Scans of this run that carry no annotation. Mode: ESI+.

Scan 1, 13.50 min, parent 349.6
strong (>30%): 89.1 151.2 163.2 191.3 261.4 317.5
medium (5-30%): 97.2 107.2 109.2 125.2 135.3 203.3 231.4 317.6 318.5 349.6 349.7
weak (<5%): 90.9

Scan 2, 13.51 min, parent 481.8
strong (>30%): 89.1 133.2 283.5 465.8 481.8
medium (5-30%): 71.2 130.2 177.3 421.7
weak (<5%): 85.2 87.1 173.5 195.3 239.4 271.5 422.7 481.8

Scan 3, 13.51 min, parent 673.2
strong (>30%): 89.1 133.2 459.7 673.2
medium (5-30%): 87.1 134.2 173.5 177.3 460.7
weak (<5%): 90.2 130.2 131.2 173.5 175.3 221.4 309.5 327.5 353.6 371.6 415.7 459.7 591.8

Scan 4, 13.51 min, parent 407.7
strong (>30%): 195.3 407.7
medium (5-30%): 69.1 89.1 133.2 199.3 237.4 281.4 389.7
weak (<5%): 71.2 83.2 95.2 103.1 107.2 121.2 146.8 151.2 173.3 177.3 265.4 375.7 391.7

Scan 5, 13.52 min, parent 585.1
strong (>30%): 89.1 133.2 371.6
medium (5-30%): 130.2 134.2 173.5 177.3 372.6 585.1
weak (<5%): 87.1 90.2 95.2 107.2 178.3 221.4 283.5 309.2 327.5 331.1 389.9 584.9

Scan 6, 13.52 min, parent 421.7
strong (>30%): 421.7
medium (5-30%): 89.1 133.2 171.3 172.3 195.3 239.4
weak (<5%): 71.2 87.1 95.1 109.2 147.2 149.2 169.3 173.5 201.3 202.3 209.3 371.7 377.7 403.7 403.7

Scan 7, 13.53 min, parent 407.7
strong (>30%): 89.1 195.3 407.7
medium (5-30%): 69.1 133.2 151.2 173.3 173.5 177.3
weak (<5%): 71.2 81.2 95.2 107.2 107.2 121.2 173.5 199.3 375.7 389.7 389.7 391.7 404.2

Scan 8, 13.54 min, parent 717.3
strong (>30%): 89.1 133.2 177.3 503.8 504.8 717.3
medium (5-30%): 87.1 130.2 173.5 221.4 283.5
weak (<5%): 90.2 131.2 134.2 175.3 178.3 239.4 265.4 309.5 415.7 459.7 700.2

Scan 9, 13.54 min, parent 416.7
strong (>30%): 81.2 95.2 109.2 289.5 317.6 321.6 335.6 353.6 367.6
medium (5-30%): 69.1 83.2 97.2 123.2 137.3 149.2 307.6 336.6 368.7 399.7

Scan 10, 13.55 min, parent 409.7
strong (>30%): 195.3 409.7
medium (5-30%): 81.2 89.1 95.2 109.2 121.2 133.2 173.5 196.3 239.4 345.6 359.7 409.6
weak (<5%): 97.2 133.2 135.3 165.3 337.2 341.7 377.7 392.7

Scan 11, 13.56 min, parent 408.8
strong (>30%): 89.1 133.2 195.3 196.3
medium (5-30%): 71.2 73.1 81.2 90.2 109.2 121.2 123.2 135.3 165.3 173.5 173.5 239.4 359.7 364.7 377.6
weak (<5%): 299.0 377.7 393.7

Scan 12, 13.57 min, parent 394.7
strong (>30%): 89.1 133.2 195.3 377.7
medium (5-30%): 71.2 85.2 107.2 130.2 151.2 177.3 196.3 378.7
weak (<5%): 90.2 134.2 173.5 271.5 363.6

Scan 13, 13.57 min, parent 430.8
strong (>30%): 95.2 123.2 321.6 331.6 335.6 349.6 381.7
medium (5-30%): 81.2 83.2 97.2 109.2 135.3 187.3 201.3 215.4 303.6 353.7 363.6 382.7 399.7 413.7

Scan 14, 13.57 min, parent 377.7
strong (>30%): 89.1 133.2 195.3
medium (5-30%): 71.2 73.1 85.2 87.1 107.2 117.2 151.2 177.3 179.3 196.3 213.4 227.4 345.6 345.6 377.7
weak (<5%): 146.8 336.7 361.7 377.7

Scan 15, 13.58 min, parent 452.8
strong (>30%): 89.1 133.2 239.4
medium (5-30%): 177.3 240.4
weak (<5%): 71.2 117.2 130.2 134.2 151.2 173.5 195.3 435.8 452.8

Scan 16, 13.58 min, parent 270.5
strong (>30%): 158.3 270.5 270.6
medium (5-30%): 57.1 71.2 158.3 173.5 230.5 253.4
weak (<5%): 89.8 94.2 110.9 123.2 127.1 161.5 208.3 212.3 229.3 239.6

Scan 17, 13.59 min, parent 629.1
strong (>30%): 89.1 133.2 415.7 629.1
medium (5-30%): 87.1 130.2 134.2 177.3 221.4 371.6 416.7
weak (<5%): 90.2 131.2 239.4 283.5 327.5 612.1

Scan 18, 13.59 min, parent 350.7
strong (>30%): 89.1 151.2 333.6
medium (5-30%): 71.2 85.2 107.2 130.2 133.2 334.6
weak (<5%): 69.1 90.2 152.3 271.5 319.5

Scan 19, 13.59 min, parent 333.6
strong (>30%): 89.1 151.2
medium (5-30%): 71.2 85.2 107.2 133.2
weak (<5%): 69.1 90.2 130.2 152.3

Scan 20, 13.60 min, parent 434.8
strong (>30%): 243.4
medium (5-30%): 173.5 217.4 244.4 273.4 285.5
weak (<5%): 71.2 89.1 95.2 121.2 139.2 143.2 149.2 149.3 229.4 299.5 305.5 434.8

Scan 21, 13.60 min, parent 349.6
strong (>30%): 89.1 151.2 333.6
medium (5-30%): 71.2 85.2 130.2 133.2 349.6
weak (<5%): 69.1 81.2 83.2 107.2 173.5 271.5 317.6 349.6

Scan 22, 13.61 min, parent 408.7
strong (>30%): 89.1 195.3
medium (5-30%): 71.2 73.1 130.2 133.2 151.2 177.3 196.3 363.7
weak (<5%): 85.2 95.2 107.2 109.2 173.5 359.7 364.7

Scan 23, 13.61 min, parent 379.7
strong (>30%): 89.1 195.3 263.5 319.6 347.6
medium (5-30%): 71.2 95.2 109.2 133.2 151.2 173.5 173.5 250.3 264.5 320.6 348.6 363.7 379.7
weak (<5%): 67.0 193.8 202.1 338.7

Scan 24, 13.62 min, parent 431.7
strong (>30%): 81.2 83.2 95.2 109.2 123.2 241.4 263.5 332.6 350.6 382.7
medium (5-30%): 69.1 97.2 119.1 121.2 135.3 245.5 322.6 336.6 364.7 383.7 414.7 431.7

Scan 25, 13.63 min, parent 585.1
strong (>30%): 89.1 133.2 371.6
medium (5-30%): 130.2 177.3 283.5 372.6 585.1
weak (<5%): 87.1 90.2 134.2 173.5 178.3 221.4 239.4 327.5 568.0

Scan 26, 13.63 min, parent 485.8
strong (>30%): 485.8
medium (5-30%): 81.2 83.2 89.1 95.2 109.2 123.2 137.3 161.3 193.3 359.7 369.6 377.7 387.7 403.7 405.7 419.7 437.8 451.8 485.8 485.8
weak (<5%): 133.2

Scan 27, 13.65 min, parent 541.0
strong (>30%): 89.1 133.2 327.5 328.5
medium (5-30%): 90.2 130.2 134.2 177.3 178.3 239.4 329.5
weak (<5%): 87.1 173.5 221.4 283.5 284.5 524.9

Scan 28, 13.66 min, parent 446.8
strong (>30%): 199.3 203.3 245.4 305.6 333.6 337.6 369.7 415.7
medium (5-30%): 81.2 83.2 95.2 121.2 153.3 171.3 173.5 217.4 231.4 365.6 379.7 405.7 416.7 429.7

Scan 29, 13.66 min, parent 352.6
strong (>30%): 338.5 352.6
medium (5-30%): 89.1 173.5 173.5 236.4 240.5 242.5 292.5 310.5 339.6
weak (<5%): 79.9 81.2 104.9 108.0 111.2 195.0 195.3 257.3 293.5 335.6 352.7

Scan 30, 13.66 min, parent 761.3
strong (>30%): 89.1 133.2 177.3 547.9 548.9
medium (5-30%): 87.1 130.5 134.2 146.8 146.9 160.7 173.5 173.5 216.1 221.4 308.1 326.9 385.4 408.0 410.6 424.1 714.6

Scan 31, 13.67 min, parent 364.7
strong (>30%): 73.1 89.1 151.2
medium (5-30%): 71.2 85.2 130.2 133.2 173.5 179.3 319.6 347.6
weak (<5%): 107.2 152.3 161.2 320.6 333.6 348.6

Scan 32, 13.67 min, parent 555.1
strong (>30%): 283.5 298.6 555.1
medium (5-30%): 89.1 133.2 173.5 270.5 284.5 299.6 311.6 312.6 327.5
weak (<5%): 73.1 82.0 83.2 88.2 102.2 107.2 109.2 178.8 555.0 555.2

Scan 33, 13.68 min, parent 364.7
strong (>30%): 73.1 89.1 151.2
medium (5-30%): 71.2 85.2 117.2 130.2 133.2 152.3 173.5 179.3 319.6 347.6
weak (<5%): 107.2 320.6 333.6 333.6

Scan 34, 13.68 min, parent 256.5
strong (>30%): 256.5
medium (5-30%): 55.5 70.1 70.1 80.7 82.6 86.8 89.1 133.2 173.5 173.5 187.7 215.5 256.6
weak (<5%): 56.6

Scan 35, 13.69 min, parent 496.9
strong (>30%): 89.1 133.2 283.5
medium (5-30%): 130.2 177.3 284.5 496.9
weak (<5%): 90.2 134.2 195.3 239.4 479.9

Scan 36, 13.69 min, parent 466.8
strong (>30%): 87.1 89.1 133.2 173.5 239.4
medium (5-30%): 71.2 81.2 83.2 95.2 103.1 109.2 121.2 123.2 147.3 149.3 177.3 253.4 389.7 421.8 466.8 466.8 466.9

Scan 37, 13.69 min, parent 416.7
strong (>30%): 307.6 317.6 335.6 353.6 367.6
medium (5-30%): 83.2 95.2 97.2 109.2 113.2 121.2 123.2 279.5 336.6 349.6 354.6 368.7
weak (<5%): 149.2 399.7 416.7

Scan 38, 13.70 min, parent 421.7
strong (>30%): 87.1 195.3 421.7
medium (5-30%): 71.2 89.1 95.2 109.2 133.2 149.2 169.3 173.5 239.4
weak (<5%): 65.0 81.2 83.2 97.2 97.9 163.3 177.3 221.4 421.7

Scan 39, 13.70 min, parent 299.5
strong (>30%): 299.5
medium (5-30%): 89.1 173.5 258.5 283.5 299.5 299.6
weak (<5%): 58.1 61.8 69.8 89.3 92.0 127.7 197.3 199.2 223.7 272.7

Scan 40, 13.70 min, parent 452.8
strong (>30%): 89.1 133.2 239.4
medium (5-30%): 130.2 177.3 240.4
weak (<5%): 134.2 151.2 195.3 435.8

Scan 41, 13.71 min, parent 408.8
strong (>30%): 89.1 195.3
medium (5-30%): 133.2 196.3
weak (<5%): 107.2 151.2 177.3

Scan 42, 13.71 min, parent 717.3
strong (>30%): 89.1 133.2 504.8
medium (5-30%): 87.1 90.2 95.2 105.2 134.2 146.8 146.9 173.5 173.5 177.3 309.1 309.5 336.3 346.9 357.5 414.4 503.8 505.8 620.9

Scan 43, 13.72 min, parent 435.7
strong (>30%): 89.1 133.2 239.4 435.7
medium (5-30%): 87.1 151.2 173.5 173.5 177.3 195.3 269.5 435.8
weak (<5%): 71.2 81.2 83.2 93.2 109.2 149.2 216.3 403.7 403.7 417.7

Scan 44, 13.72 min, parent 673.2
strong (>30%): 89.1 133.2 177.3 459.7 673.2
medium (5-30%): 87.1 130.2 134.2 221.4 460.7
weak (<5%): 90.2 173.5 173.5 175.3 178.3 283.5 309.5 327.5 371.6 415.7 656.1

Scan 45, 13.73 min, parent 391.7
strong (>30%): 89.1 133.2 195.3
medium (5-30%): 87.1 107.2 151.2 173.5 177.3 196.3
weak (<5%): 71.2 90.2 130.2 149.2 157.3 331.6 359.6 391.7 391.7

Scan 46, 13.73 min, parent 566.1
strong (>30%): 281.6 282.6 299.6 310.6 327.7 566.1
medium (5-30%): 283.6 300.6 309.6 311.6 328.7 565.9
weak (<5%): 85.1 95.2 109.2 128.0 146.8 146.9 173.5 183.3 492.5 566.0

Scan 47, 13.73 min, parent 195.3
strong (>30%): 89.1
medium (5-30%): 130.2 133.2 173.5 195.3
weak (<5%): 71.2 76.5 104.9 107.2 114.1 127.1 133.3 136.3 151.4 155.1

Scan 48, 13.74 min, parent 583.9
strong (>30%): 89.1 133.2 371.6
medium (5-30%): 173.5 177.3 327.5 583.9
weak (<5%): 87.1 130.2 221.4 239.4 283.5 568.0

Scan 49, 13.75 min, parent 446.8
strong (>30%): 121.2 139.2 203.3 217.4 231.4 245.4 259.4 415.7
medium (5-30%): 81.2 97.2 125.2 135.3 149.3 163.3 181.3 189.3 273.5 416.7 429.7
weak (<5%): 369.7 379.7 430.8

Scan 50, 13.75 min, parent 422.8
strong (>30%): 87.1 195.3
medium (5-30%): 71.2 89.1 133.2 173.5 422.7
weak (<5%): 69.1 83.2 85.2 88.1 95.2 109.2 121.2 123.2 151.2 359.6 405.7 422.8

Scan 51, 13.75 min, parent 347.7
strong (>30%): 89.1 151.2 173.5
medium (5-30%): 71.2 95.2 113.2 130.2 133.2 152.3 291.5 347.6 347.6 347.6
weak (<5%): 76.3 107.2 108.0 145.6 172.1 298.9

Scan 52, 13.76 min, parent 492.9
strong (>30%): 257.4 492.8
medium (5-30%): 83.2 95.2 105.1 109.2 119.2 121.2 149.3 163.2 173.5 173.5 195.9 201.3 243.4 258.4 275.4 327.6 331.5 461.8 475.8 492.9

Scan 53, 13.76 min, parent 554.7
strong (>30%): 223.3 285.3 299.4 355.4 356.4 371.5 372.5
medium (5-30%): 73.1 91.1 114.2 224.3 225.3 286.3 297.4 300.4 373.5 555.1
weak (<5%): 173.5 264.4 298.6 359.4 374.5

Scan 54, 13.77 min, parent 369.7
strong (>30%): 369.6 369.7
medium (5-30%): 324.6 369.8 369.8
weak (<5%): 77.0 95.2 107.2 119.2 121.2 123.2 145.0 165.1 173.5 173.5 177.3 232.4 293.9 305.6 308.6 319.6 369.7

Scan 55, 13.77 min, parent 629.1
strong (>30%): 89.1 133.2 415.7 629.1
medium (5-30%): 87.1 130.2 134.2 173.5 177.3 221.4 416.7
weak (<5%): 90.2 131.2 178.3 265.5 283.5 327.5 371.6 612.1

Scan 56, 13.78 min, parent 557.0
strong (>30%): 89.1 133.2 177.3 371.6
medium (5-30%): 109.2 134.2 173.5 173.5 223.3 225.3 327.5 356.4 357.4 358.4 372.6 373.5 374.5 540.0 541.0 557.0
weak (<5%): 91.1 95.2

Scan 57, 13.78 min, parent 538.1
strong (>30%): 282.6 299.6
medium (5-30%): 281.6 283.6 300.6 537.9 538.1
weak (<5%): 537.9

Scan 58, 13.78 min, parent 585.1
strong (>30%): 89.1 133.2 371.6 585.1
medium (5-30%): 130.2 177.3 283.5 372.6
weak (<5%): 87.1 90.2 134.2 178.3 221.4 239.4 327.5 568.0 569.0

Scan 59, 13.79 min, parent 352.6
strong (>30%): 292.5 338.5 352.6
medium (5-30%): 173.5 293.5 310.5 339.6
weak (<5%): 71.2 85.1 89.1 123.2 173.5 175.1 175.9 187.2 195.3 208.8 262.4 330.9 335.6 348.0 352.6

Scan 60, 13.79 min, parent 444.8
strong (>30%): 95.2 109.2 345.6 349.7 359.7 363.6 377.7 395.7
medium (5-30%): 81.2 83.2 121.2 123.2 135.3 137.3 149.3 215.4 229.4 317.6 327.6 335.6 396.7 427.8

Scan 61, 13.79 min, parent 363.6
strong (>30%): 151.2 331.6
medium (5-30%): 89.1 133.2 191.3 303.6 304.6 332.6 363.6
weak (<5%): 69.1 95.2 107.2 133.2 135.3 175.3 195.3

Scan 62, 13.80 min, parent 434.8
strong (>30%): 89.1 133.2 201.3 215.3 231.4 239.4
medium (5-30%): 81.2 83.2 85.2 111.2 169.3 173.5 189.3 216.3 245.4 263.4
weak (<5%): 117.1 134.9 180.9 319.1 403.7 434.8

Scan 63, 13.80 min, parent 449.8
strong (>30%): 449.8
medium (5-30%): 141.3 313.5 314.6
weak (<5%): 69.1 81.2 89.1 92.1 95.2 109.2 121.2 123.2 135.3 146.8 146.9 149.2 173.5 241.5 255.5 315.6 344.6 449.8

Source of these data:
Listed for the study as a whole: Synechococcus, environmental samples
MS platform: Orbitrap ID-X
Method: Orbitrap ID-X, positive mode, MS2
Extract: PPL solid-phase extraction
Study: DOM Interlab-LCMS 2021 - lab13
MassIVE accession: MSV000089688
